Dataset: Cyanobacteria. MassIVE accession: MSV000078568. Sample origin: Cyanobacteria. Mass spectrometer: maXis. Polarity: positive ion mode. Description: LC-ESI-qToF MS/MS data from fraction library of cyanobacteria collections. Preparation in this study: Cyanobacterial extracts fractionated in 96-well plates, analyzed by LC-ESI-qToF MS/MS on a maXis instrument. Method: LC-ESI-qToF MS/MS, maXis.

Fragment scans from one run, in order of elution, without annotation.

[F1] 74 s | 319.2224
Mass          Abundance (%)
123.119       6
162.973       100
163.976       9
164.971       9
177.009       5
180.982       10
211.971       6
240.987       89
241.993       8
242.981       14
259.000       12
297.818       5
317.209       6
319.225       13

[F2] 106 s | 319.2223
Mass          Abundance (%)
97.993        8
122.105       7
160.132       7
162.974       100
168.994       11
181.124       8
195.039       7
198.019       11
215.959       9
240.987       67
258.997       7
301.214       7
317.126       12
319.220       28

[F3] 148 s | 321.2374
Mass          Abundance (%)
160.135       4
162.973       100
163.976       5
164.969       8
180.987       12
208.942       4
240.988       81
241.992       7
242.982       16
244.983       8
246.934       4
259.002       6
319.224       58
321.240       26

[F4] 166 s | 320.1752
Mass          Abundance (%)
146.060       8
160.075       12
162.973       30
171.094       9
172.075       13
180.985       13
188.069       12
189.102       8
240.989       16
244.091       9
258.106       10
283.123       11
303.143       13
320.174       100

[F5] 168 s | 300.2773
Mass          Abundance (%)
143.997       6
154.162       6
158.112       6
162.972       10
181.174       6
221.191       6
223.946       9
235.068       6
240.994       10
242.009       6
251.058       8
257.166       6
258.165       9
300.276       100

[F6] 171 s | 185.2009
Mass          Abundance (%)
97.966        7
101.969       8
141.960       10
143.996       13
150.955       7
156.141       7
157.065       7
165.090       7
167.008       9
167.049       7
167.075       7
183.079       7
183.146       12
185.202       100

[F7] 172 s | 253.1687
Mass          Abundance (%)
104.064       4
105.069       18
106.071       4
125.088       3
140.034       3
161.111       3
161.129       3
165.138       6
169.084       3
185.069       3
205.115       4
251.137       6
251.215       4
253.170       100

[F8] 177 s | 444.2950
Mass          Abundance (%)
105.077       16
239.055       16
241.149       16
241.177       16
256.066       16
260.123       17
261.126       17
287.100       17
320.165       26
368.235       17
429.283       23
441.301       40
442.689       19
444.290       100

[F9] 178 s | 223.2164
Mass          Abundance (%)
91.053        5
111.077       5
122.986       6
134.094       5
144.004       6
153.136       12
162.004       5
162.971       5
170.953       5
173.041       5
180.027       5
180.067       6
189.161       5
223.216       100

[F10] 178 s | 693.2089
Mass          Abundance (%)
329.128       13
587.148       13
590.161       12
603.175       12
606.169       12
621.176       13
647.201       20
675.196       12
676.204       11
689.175       11
690.189       15
691.174       16
691.210       14
693.209       100

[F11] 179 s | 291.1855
Mass          Abundance (%)
95.087        10
104.062       9
105.071       14
140.106       8
158.124       10
160.045       9
160.129       27
182.237       9
214.133       9
242.065       10
251.735       9
273.214       15
289.220       14
291.186       100

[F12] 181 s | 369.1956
Mass          Abundance (%)
162.057       9
175.118       8
199.908       9
202.893       8
211.126       8
239.129       15
244.035       9
244.091       10
265.138       7
286.046       8
300.179       9
364.182       9
367.228       11
369.196       100

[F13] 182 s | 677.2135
Mass          Abundance (%)
132.081       8
517.138       28
518.150       12
543.121       16
544.127       9
555.154       11
588.171       10
590.172       14
599.149       9
623.328       8
649.182       9
666.742       8
675.159       20
677.217       100

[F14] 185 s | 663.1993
Mass          Abundance (%)
289.852       3
514.212       3
517.147       14
518.152       9
530.143       4
545.179       4
546.350       3
561.154       4
590.170       5
602.657       3
604.186       5
645.194       4
661.185       7
663.200       100

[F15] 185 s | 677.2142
Mass          Abundance (%)
504.134       4
517.142       17
518.144       8
544.124       6
587.188       4
588.186       4
590.177       4
591.182       4
603.182       4
604.186       6
613.151       4
675.154       8
675.190       4
677.216       100

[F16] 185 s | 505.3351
Mass          Abundance (%)
105.071       21
179.019       10
256.104       10
265.082       13
271.138       11
293.066       11
327.177       11
356.434       11
371.193       10
390.915       15
427.005       11
487.248       13
488.228       12
505.335       100

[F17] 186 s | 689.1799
Mass          Abundance (%)
350.075       3
543.120       18
544.124       6
554.152       17
555.156       6
556.127       6
557.138       2
570.142       3
576.152       5
577.159       3
598.140       3
615.146       7
617.160       5
689.178       100

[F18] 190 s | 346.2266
Mass          Abundance (%)
91.061        6
150.102       14
167.072       6
177.038       7
182.121       6
231.091       6
241.087       6
241.162       14
255.174       10
259.043       6
267.103       6
273.220       6
328.218       7
346.227       100

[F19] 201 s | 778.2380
Mass          Abundance (%)
226.949       17
279.190       12
519.102       11
600.265       12
664.182       13
687.232       12
718.215       12
764.318       11
774.298       12
774.410       11
775.168       12
776.271       21
776.311       22
778.245       100

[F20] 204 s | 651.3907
Mass          Abundance (%)
128.955       6
374.186       6
414.108       5
423.058       7
442.312       6
470.542       7
490.906       6
548.427       7
610.962       6
632.349       7
633.225       5
639.265       6
648.887       6
651.389       100

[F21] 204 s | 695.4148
Mass          Abundance (%)
226.093       6
226.953       14
323.165       7
342.100       6
373.132       7
394.086       7
406.794       7
436.176       7
489.157       6
561.150       7
575.311       6
597.266       6
604.119       7
695.416       100

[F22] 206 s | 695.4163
Mass          Abundance (%)
132.988       5
135.002       4
164.925       5
352.047       4
465.251       4
521.248       4
538.040       4
571.227       4
587.205       4
603.571       5
625.321       5
682.684       4
693.255       4
695.418       100

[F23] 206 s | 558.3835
Mass          Abundance (%)
132.988       7
171.138       100
180.086       8
226.224       8
237.056       8
255.206       7
262.862       7
270.094       9
356.922       9
399.250       8
530.487       9
535.739       7
541.356       14
558.384       33

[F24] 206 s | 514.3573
Mass          Abundance (%)
137.100       7
169.862       8
171.137       100
172.141       31
184.809       8
189.100       7
306.163       7
402.091       8
419.765       9
457.832       7
497.323       29
498.330       23
499.333       7
514.357       26

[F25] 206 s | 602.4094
Mass          Abundance (%)
117.092       17
171.138       64
171.182       18
172.140       18
227.186       17
416.038       18
463.238       18
495.835       17
526.251       19
565.268       18
575.530       17
585.382       50
599.234       25
602.410       100

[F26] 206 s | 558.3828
Mass          Abundance (%)
127.110       12
133.082       10
171.137       100
172.138       19
265.163       9
316.314       10
336.199       10
359.156       9
360.145       9
394.173       10
528.495       24
541.361       40
542.364       33
558.382       37

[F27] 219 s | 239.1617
Mass          Abundance (%)
105.071       7
111.041       6
121.106       6
136.075       6
143.997       6
154.858       7
162.972       35
168.056       7
180.986       9
187.138       9
188.961       9
223.163       6
230.961       6
239.162       100

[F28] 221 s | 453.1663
Mass          Abundance (%)
171.114       10
179.091       8
227.910       8
236.921       8
239.163       32
240.166       7
257.166       8
306.052       8
333.082       8
339.062       8
354.273       9
447.223       8
450.297       9
453.165       100

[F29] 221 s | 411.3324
Mass          Abundance (%)
117.073       7
119.084       31
135.082       7
136.109       8
140.140       7
154.126       8
158.089       8
176.123       9
232.983       8
273.118       9
369.060       7
379.192       8
394.339       7
411.330       100

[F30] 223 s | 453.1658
Mass          Abundance (%)
150.090       5
153.053       4
237.110       5
239.160       21
243.100       4
266.063       5
336.133       4
358.718       6
362.824       4
364.247       4
374.043       6
396.143       6
411.097       4
453.168       100
